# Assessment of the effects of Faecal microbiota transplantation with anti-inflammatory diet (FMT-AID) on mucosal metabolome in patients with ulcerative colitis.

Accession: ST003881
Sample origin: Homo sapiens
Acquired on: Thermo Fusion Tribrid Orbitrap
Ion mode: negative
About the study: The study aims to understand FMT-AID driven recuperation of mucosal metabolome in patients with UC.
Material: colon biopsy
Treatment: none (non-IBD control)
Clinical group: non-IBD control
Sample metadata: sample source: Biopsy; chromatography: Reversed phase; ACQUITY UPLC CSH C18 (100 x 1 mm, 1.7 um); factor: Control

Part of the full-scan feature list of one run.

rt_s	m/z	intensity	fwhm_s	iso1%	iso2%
8	105.0192	5.5e4	14	-	-
10	185.8750	1.7e4	23	-	-
13	240.8710	1.2e4	19	-	-
15	84.0089	1.6e4	14	-	-
15	254.9267	1.3e4	21	-	-
17	205.8397	1.1e5	30	-	-
17	201.9061	1.5e4	21	-	-
17	361.8728	1.3e4	21	-	-
17	254.9172	1.2e4	17	-	-
19	443.8659	1.6e4	21	-	-
19	103.0036	1.4e4	23	-	-
19	309.8704	1.2e4	10	-	-
20	257.8194	9.7e4	23	-	-
20	343.9063	1.3e4	21	-	-
22	255.8224	1.0e5	23	-	-
22	207.8368	9.7e4	30	-	-
22	291.8749	1.5e4	19	-	-
26	105.0193	5.7e4	12	-	-
26	89.0257	2.2e4	16	-	-
26	100.0039	1.2e4	21	-	-
26	177.0404	1.2e4	24	-	-
27	206.9728	2.5e5	10	-	-
27	217.8656	2.4e5	26	-	-
27	256.9554	1.5e5	7	-	-
27	187.8736	6.0e4	23	-	-
27	228.9604	5.3e4	7	-	-
27	189.8706	3.7e4	23	-	-
27	150.9828	2.8e4	7	-	-
27	223.9023	2.5e4	7	-	-
29	173.9263	2.6e5	7	-	-
29	129.9364	2.0e5	7	-	-
29	164.9272	2.0e5	9	-	-
29	150.9469	1.9e5	10	-	-
29	144.9234	1.7e5	7	-	-
29	100.9336	1.6e5	7	-	-
29	191.9463	1.2e5	9	-	-
29	170.8333	8.3e4	9	-	-
29	216.9374	8.2e4	9	-	-
29	230.9091	8.2e4	5	-	-
29	116.9210	7.0e4	7	-	-
29	166.9243	5.7e4	9	-	-
29	365.8846	5.7e4	5	-	-
29	246.8868	4.2e4	5	-	-
29	291.8840	3.2e4	5	-	-
29	218.9825	3.0e4	7	-	-
29	226.9278	2.8e4	5	-	-
29	152.9785	2.0e4	9	-	-
31	146.9612	2.7e5	7	-	-
31	264.9280	2.3e5	5	-	-
31	102.9887	1.5e5	7	-	-
31	178.9490	1.2e5	7	-	-
31	204.9668	8.8e4	9	-	-
31	132.9234	8.5e4	5	-	-
31	86.9937	5.9e4	7	-	-
32	296.9516	2.4e5	5	-	-
32	456.8619	8.5e4	9	-	-
32	256.9770	4.4e4	5	-	-
32	174.9598	2.1e4	9	-	-
34	142.9962	1.3e5	12	-	-
34	173.0069	4.7e4	12	-	-
38	241.0923	2.8e5	5	-	-
38	222.0501	1.6e5	7	-	-
41	161.0453	2.3e5	7	-	-
41	126.0115	2.2e5	5	-	-
41	124.0101	2.1e5	7	-	-
41	119.0340	1.1e5	7	-	-
43	189.0192	2.6e5	7	-	-
43	157.0619	2.6e5	7	-	-
43	114.0196	2.1e5	9	-	-
43	389.1339	1.9e5	7	-	-
43	149.0299	1.1e5	7	-	-
43	230.0074	1.1e5	15	-	-
43	124.0043	1.1e5	7	-	-
43	131.0826	9.4e4	9	-	-
43	173.4684	8.4e4	15	-	-
45	248.0431	2.9e5	10	-	-
45	157.0158	2.4e5	8	-	-
45	201.0229	2.3e5	7	-	-
45	133.0120	2.3e5	8	-	-
45	188.0228	2.0e5	7	-	-
45	129.0208	1.6e5	7	-	-
45	542.1380	1.6e5	8	-	-
45	161.0242	1.3e5	8	-	-
45	202.0250	1.1e5	8	-	-
45	160.0277	6.9e4	7	-	-
45	101.0051	5.8e4	10	-	-
46	367.1366	2.6e5	6	-	-
46	247.0645	2.1e5	6	-	-
46	115.0208	1.5e5	6	-	-
46	221.0667	1.5e5	6	-	-
46	171.0412	1.3e5	6	-	-
46	113.0244	1.2e5	12	-	-
46	143.0350	9.7e4	10	-	-
46	239.0774	5.4e4	9	-	-
48	266.0886	2.8e5	6	-	-
48	101.0244	2.6e5	12	-	-
48	161.0263	2.5e5	8	-	-
48	119.0350	2.3e5	17	-	-
48	205.0332	2.2e5	5	-	-
48	247.0576	1.9e5	8	-	-
